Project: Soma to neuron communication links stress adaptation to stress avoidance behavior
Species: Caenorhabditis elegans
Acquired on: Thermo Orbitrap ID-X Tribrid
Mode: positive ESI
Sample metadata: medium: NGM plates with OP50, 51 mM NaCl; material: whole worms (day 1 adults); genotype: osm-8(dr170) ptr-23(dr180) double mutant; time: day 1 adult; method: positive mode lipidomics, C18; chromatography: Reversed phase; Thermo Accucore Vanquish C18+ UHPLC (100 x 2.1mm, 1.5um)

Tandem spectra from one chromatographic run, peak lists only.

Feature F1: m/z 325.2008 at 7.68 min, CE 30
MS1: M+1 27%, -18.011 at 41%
major (> 30 %): 236.6466 / 215.2419 / 158.2621 / 113.6316 / 83.5479 / 80.6402

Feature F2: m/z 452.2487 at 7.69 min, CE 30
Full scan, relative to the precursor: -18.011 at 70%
major (> 30 %): 347.1543 / 152.1440 / 129.8570 / 89.0596

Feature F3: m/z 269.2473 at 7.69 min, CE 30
major (> 30 %): 231.7354 / 121.1015 / 80.5110 / 77.2032 / 62.8132 / 53.0452

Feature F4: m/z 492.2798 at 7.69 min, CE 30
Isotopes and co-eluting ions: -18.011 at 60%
major (> 30 %): 147.5050 / 147.3515 / 132.8892 / 102.1274 / 101.0994 / 73.5273 / 64.6913 / 56.5929

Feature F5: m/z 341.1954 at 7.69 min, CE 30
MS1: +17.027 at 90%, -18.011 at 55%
major (> 30 %): 114.4091 / 61.7193 / 57.8329 / 54.7236 / 52.7910

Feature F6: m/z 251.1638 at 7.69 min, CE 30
major (> 30 %): 197.8692 / 118.7853 / 83.2809 / 51.9157

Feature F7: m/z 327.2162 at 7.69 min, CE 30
major (> 30 %): 97.8768 / 86.0265 / 84.4853

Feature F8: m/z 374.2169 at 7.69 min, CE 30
major (> 30 %): 355.8078 / 353.7553 / 314.7987 / 303.1566 / 287.1588 / 282.0478 / 268.1329 / 253.1461 / 244.9435 / 219.9741 / 211.9411 / 199.0050 / 183.2000 / 182.9543 / 169.0878 / 151.8879 / 150.9935 / 147.1273 / 135.1500 / 106.0943 / 104.0460 / 103.0445 / 86.0695 / 82.9521 / 82.9357 / 76.8971 / 73.9964 / 58.9904

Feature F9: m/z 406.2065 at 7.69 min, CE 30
major (> 30 %): 360.8877 / 255.0031 / 193.3613 / 112.7590 / 79.8074 / 77.5560 / 74.3545 / 67.6959 / 54.5030

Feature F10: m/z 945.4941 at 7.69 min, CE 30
major (> 30 %): 184.0732
moderate (5–30 %): 526.3300 / 524.3148 / 301.0117 / 300.0145
minor (≤ 5 %): 617.5829 / 453.5451 / 290.7805 / 147.9085

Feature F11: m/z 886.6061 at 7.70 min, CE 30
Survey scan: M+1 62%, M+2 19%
major (> 30 %): 184.0731
moderate (5–30 %): 828.5475

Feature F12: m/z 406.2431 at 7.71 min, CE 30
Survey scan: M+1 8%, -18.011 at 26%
major (> 30 %): 340.7391 / 288.2507 / 281.4483 / 115.2649

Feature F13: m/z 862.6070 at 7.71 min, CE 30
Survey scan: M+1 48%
major (> 30 %): 184.0732
moderate (5–30 %): 855.4919
minor (≤ 5 %): 497.9286 / 131.6915 / 126.4327 / 114.4573 / 108.6665

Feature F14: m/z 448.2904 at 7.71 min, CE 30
major (> 30 %): 283.1388 / 274.2443 / 198.8320 / 193.1384 / 169.0860 / 88.1120 / 76.9825 / 52.9595

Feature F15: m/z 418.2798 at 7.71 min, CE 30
major (> 30 %): 323.7111 / 323.2429 / 296.7152 / 256.1982 / 169.1854 / 102.1276

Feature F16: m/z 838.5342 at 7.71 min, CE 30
major (> 30 %): 184.0731
moderate (5–30 %): 779.4649 / 667.4705 / 655.4724 / 643.4649 / 185.0765 / 146.9816
minor (≤ 5 %): 719.2534

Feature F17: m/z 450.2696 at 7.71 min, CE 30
major (> 30 %): 213.8569 / 135.0542 / 123.0803 / 88.1115

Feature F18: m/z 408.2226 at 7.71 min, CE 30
major (> 30 %): 253.1826 / 90.3196 / 73.4503 / 63.9577

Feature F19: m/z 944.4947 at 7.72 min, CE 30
major (> 30 %): 667.7989 / 608.1647 / 539.5682 / 526.3319 / 524.3145 / 394.7421 / 300.0149 / 184.0735 / 110.0100

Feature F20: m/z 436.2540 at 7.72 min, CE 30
major (> 30 %): 297.4238 / 149.0238 / 106.5093 / 71.0854 / 55.0987

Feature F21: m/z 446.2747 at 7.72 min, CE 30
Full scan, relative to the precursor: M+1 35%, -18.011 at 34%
major (> 30 %): 246.7407 / 231.9187 / 103.1314 / 88.1121

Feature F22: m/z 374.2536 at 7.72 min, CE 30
major (> 30 %): 321.0796 / 238.0865 / 146.8700 / 88.1120

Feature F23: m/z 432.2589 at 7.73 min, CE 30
major (> 30 %): 184.1660 / 113.0588 / 88.1120
moderate (5–30 %): 119.0853

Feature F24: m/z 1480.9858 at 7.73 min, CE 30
major (> 30 %): 184.0728
moderate (5–30 %): 1079.4342 / 469.0966

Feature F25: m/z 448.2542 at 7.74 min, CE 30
major (> 30 %): 88.1117
moderate (5–30 %): 320.8389 / 194.8734 / 174.7886

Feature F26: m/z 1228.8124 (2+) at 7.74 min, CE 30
major (> 30 %): 1655.1145 / 927.9484 / 682.9813 / 667.4740 / 247.4160 / 184.0738 / 176.1542

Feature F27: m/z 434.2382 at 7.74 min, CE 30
major (> 30 %): 342.1845 / 288.2505 / 280.9639 / 272.2491 / 131.0584 / 88.1118 / 58.9434

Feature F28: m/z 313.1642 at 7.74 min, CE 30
major (> 30 %): 313.1595 / 278.7332 / 197.5603 / 147.3303 / 65.5646

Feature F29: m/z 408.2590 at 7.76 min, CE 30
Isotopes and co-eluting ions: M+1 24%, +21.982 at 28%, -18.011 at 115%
major (> 30 %): 220.0303 / 214.6659 / 187.2757 / 124.8310 / 107.1636 / 66.9225

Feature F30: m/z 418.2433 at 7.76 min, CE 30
major (> 30 %): 317.5025 / 308.4835 / 159.8889 / 149.5842 / 88.1122

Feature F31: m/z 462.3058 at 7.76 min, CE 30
major (> 30 %): 248.5922 / 112.9942 / 109.2317 / 88.1117

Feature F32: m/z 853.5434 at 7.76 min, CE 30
major (> 30 %): 184.0732
minor (≤ 5 %): 125.0000

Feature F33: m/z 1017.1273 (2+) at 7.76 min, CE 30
major (> 30 %): 1000.6415 / 1000.1404 / 999.6380 / 166.1590
moderate (5–30 %): 1834.0990 / 1833.1199 / 1701.0814 / 1335.8136 / 999.1248 / 782.4925 / 650.4406 / 609.4044 / 608.9045 / 467.3106 / 384.5843 / 367.2592 / 298.2018 / 285.1830 / 284.1850 / 216.1235 / 202.1062

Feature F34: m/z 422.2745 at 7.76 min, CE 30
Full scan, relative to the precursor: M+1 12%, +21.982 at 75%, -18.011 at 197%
major (> 30 %): 378.1288 / 138.9710 / 125.9941 / 101.0589 / 59.0603

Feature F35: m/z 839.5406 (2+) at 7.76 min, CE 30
major (> 30 %): 184.0729
moderate (5–30 %): 1063.6367 / 850.5179 / 780.4691 / 656.4769 / 426.6104 / 152.3516

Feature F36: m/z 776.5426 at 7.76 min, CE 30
major (> 30 %): 717.4454 / 593.4539 / 184.0737 / 146.9816
moderate (5–30 %): 660.3151 / 571.4758 / 86.0965

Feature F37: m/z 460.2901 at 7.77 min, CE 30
major (> 30 %): 383.3132 / 276.0453 / 159.0651 / 119.0853 / 102.1275 / 88.1117 / 84.9056 / 59.0603

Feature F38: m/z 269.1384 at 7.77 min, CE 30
major (> 30 %): 109.3390 / 109.1004 / 100.8195 / 85.7137

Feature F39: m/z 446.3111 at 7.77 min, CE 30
major (> 30 %): 222.6281 / 113.4140 / 102.1279 / 88.1119
moderate (5–30 %): 74.8327

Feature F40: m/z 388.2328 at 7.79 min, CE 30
major (> 30 %): 152.6790 / 88.1118
moderate (5–30 %): 144.1291 / 57.0520

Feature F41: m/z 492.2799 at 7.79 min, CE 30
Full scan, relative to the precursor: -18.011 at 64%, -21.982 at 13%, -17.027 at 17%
major (> 30 %): 274.7876 / 197.2372 / 179.9074 / 154.1303 / 102.1272 / 101.0038 / 88.1121 / 59.0601

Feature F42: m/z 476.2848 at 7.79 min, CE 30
major (> 30 %): 361.3053 / 304.7654 / 304.1859 / 156.0120 / 141.8560 / 141.1444 / 90.9076 / 88.1121

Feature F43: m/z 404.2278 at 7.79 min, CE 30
major (> 30 %): 337.3485 / 322.2272 / 192.7949 / 160.1320 / 88.1116

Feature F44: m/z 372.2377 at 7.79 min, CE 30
major (> 30 %): 307.6597 / 296.6357 / 256.5011 / 109.4151 / 102.4677 / 88.1120

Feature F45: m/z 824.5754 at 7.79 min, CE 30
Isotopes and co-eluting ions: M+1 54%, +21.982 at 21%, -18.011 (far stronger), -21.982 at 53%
major (> 30 %): 184.0731
minor (≤ 5 %): 641.4753 / 144.2618 / 103.4009

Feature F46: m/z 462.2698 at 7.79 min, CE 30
major (> 30 %): 175.0911 / 145.9085 / 115.9638 / 102.1276 / 88.1117

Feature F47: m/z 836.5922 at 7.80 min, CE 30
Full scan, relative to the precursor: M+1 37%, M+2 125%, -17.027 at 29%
major (> 30 %): 184.0730
minor (≤ 5 %): 653.5081 / 207.8571 / 188.1680 / 93.0099

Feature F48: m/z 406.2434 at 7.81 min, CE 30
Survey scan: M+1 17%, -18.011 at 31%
major (> 30 %): 289.3985 / 192.6342 / 155.6836 / 133.2303 / 88.1121 / 83.0492 / 59.5575

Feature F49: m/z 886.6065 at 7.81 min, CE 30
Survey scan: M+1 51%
major (> 30 %): 184.0732
minor (≤ 5 %): 844.9868 / 800.7225 / 652.9772 / 633.2734 / 466.2651 / 450.7774 / 394.4545 / 365.8395 / 360.7525 / 359.1673 / 341.2168 / 327.7455 / 322.2087 / 305.2618 / 273.7927 / 256.2789 / 244.9457 / 235.9140 / 231.2260 / 213.8660 / 194.9916 / 179.8967 / 174.1248 / 170.1870 / 158.0133 / 156.1850 / 137.9789

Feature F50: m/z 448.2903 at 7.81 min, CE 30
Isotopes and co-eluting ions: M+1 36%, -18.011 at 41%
major (> 30 %): 88.1120
moderate (5–30 %): 288.6330 / 102.1278 / 78.8819 / 64.6329

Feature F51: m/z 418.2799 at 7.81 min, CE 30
major (> 30 %): 177.7417 / 107.5264 / 105.8986 / 102.3386 / 98.1852 / 88.1121 / 76.7557 / 59.0601 / 58.2362
